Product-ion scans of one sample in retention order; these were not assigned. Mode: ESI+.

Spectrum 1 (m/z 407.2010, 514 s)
m/z, RelativeIntensity
194.1136, 1000
194.1269, 488
330.1492, 214
199.1487, 191
389.2537, 183
107.0709, 176
94.0574, 165
135.1166, 160
238.9185, 160
259.1496, 160
321.1561, 140
323.1790, 140
167.1186, 136
285.0324, 136
200.2115, 133
284.0579, 133
203.1139, 129
250.1028, 121

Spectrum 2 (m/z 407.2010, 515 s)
m/z, RelativeIntensity
194.1183, 1000
293.1623, 468
94.0672, 336
94.0596, 326
307.1823, 317
389.2809, 248
241.2751, 195
389.2609, 191
95.0684, 167
305.1561, 163
298.1310, 159
379.1901, 159
306.1070, 155
321.2343, 150
309.1697, 142
237.1066, 134
265.7024, 130
284.1509, 130

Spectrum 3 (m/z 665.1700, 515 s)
m/z, RelativeIntensity
263.0887, 1000
451.0976, 811
223.1072, 714
99.0442, 579
504.7808, 527
469.1521, 496
445.0812, 391
358.9845, 368
133.0823, 338
175.1533, 331
451.1188, 308
580.2165, 293
469.1353, 286
403.0933, 271
395.0742, 263
269.0282, 256
403.1202, 256
637.3300, 248

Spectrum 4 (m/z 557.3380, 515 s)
m/z, RelativeIntensity
162.0791, 1000
503.3139, 627
207.0651, 542
356.1153, 530
513.1873, 506
249.1864, 422
325.1422, 398
427.3728, 374
437.1735, 362
347.1507, 337
417.3270, 325
343.1455, 313
465.3905, 313
198.1474, 301
315.1676, 301
338.6917, 301
483.1854, 301
114.0988, 289

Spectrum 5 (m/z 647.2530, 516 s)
m/z, RelativeIntensity
603.2839, 1000
647.2604, 673
400.7642, 194
504.2904, 119
445.3151, 105
203.0756, 95
321.1418, 83
479.3350, 77
403.0973, 75
141.1357, 72
604.2818, 72
605.3521, 72
252.1269, 68
361.1277, 68
145.0269, 66
281.0704, 61
205.0146, 59
574.7419, 55

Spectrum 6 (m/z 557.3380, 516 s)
m/z, RelativeIntensity
557.3345, 1000
343.1331, 340
305.1466, 335
197.1606, 249
523.1030, 223
369.1444, 218
518.2893, 218
451.3000, 213
465.0797, 208
539.4554, 193
335.8522, 183
264.1343, 178
123.0802, 173
512.3058, 173
507.7723, 152
313.1521, 147
521.3379, 147
263.1187, 142

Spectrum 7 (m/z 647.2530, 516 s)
m/z, RelativeIntensity
603.2848, 1000
603.2557, 265
143.1044, 171
604.2736, 127
143.0270, 109
606.2473, 101
445.3009, 96
568.8326, 94
327.2003, 92
604.3005, 86
355.0363, 85
333.1765, 83
599.4255, 81
143.0432, 79
281.1012, 79
341.0844, 77
262.1460, 66
587.2766, 66

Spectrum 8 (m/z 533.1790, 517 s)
m/z, RelativeIntensity
229.0468, 1000
207.0701, 243
149.0219, 123
230.0553, 95
477.1380, 81
474.2901, 61
353.2256, 56
212.0821, 50
493.1493, 50
281.9982, 49
486.2480, 47
443.2911, 46

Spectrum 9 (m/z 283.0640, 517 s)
m/z, RelativeIntensity
111.0853, 1000
172.1205, 856
265.1831, 706
266.1993, 706
210.1317, 680
105.0418, 653
242.1591, 600
212.1527, 533
252.1007, 533
186.1273, 520
175.1521, 507
172.1139, 494
237.0790, 493
200.9890, 440
213.1651, 440
111.0548, 387
71.0514, 373
224.0636, 373

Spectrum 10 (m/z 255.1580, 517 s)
m/z, RelativeIntensity
185.1178, 1000
214.1191, 584
123.1232, 518
200.1109, 431
157.1098, 308
198.1312, 226
207.1356, 221
107.0883, 215
199.0671, 210
79.0516, 205
199.1440, 190
223.1413, 179
91.0575, 169
200.0958, 159
186.1259, 149
240.1488, 149
135.0850, 138
159.0735, 138

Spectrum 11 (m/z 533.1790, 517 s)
m/z, RelativeIntensity
229.0475, 1000
207.0663, 397
230.0513, 92
149.0247, 73
367.1756, 64
431.1472, 63
233.0793, 46
171.0004, 43
343.1343, 42
196.1760, 41

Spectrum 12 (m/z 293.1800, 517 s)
m/z, RelativeIntensity
276.0979, 1000
95.0465, 792
119.0851, 785
91.0574, 734
117.0734, 698
163.1104, 688
95.0557, 537
159.1152, 528
265.1907, 490
130.8937, 472
133.1033, 434
135.0783, 415
121.1056, 330
81.0393, 321
107.0869, 321
208.1120, 321
198.8375, 302
110.0692, 283

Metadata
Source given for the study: cover crops
Preparation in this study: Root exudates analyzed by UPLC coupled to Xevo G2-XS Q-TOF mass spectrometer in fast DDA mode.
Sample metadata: material: root exudate
Study: CoverCrop RootExudates LCMS/MS DDA
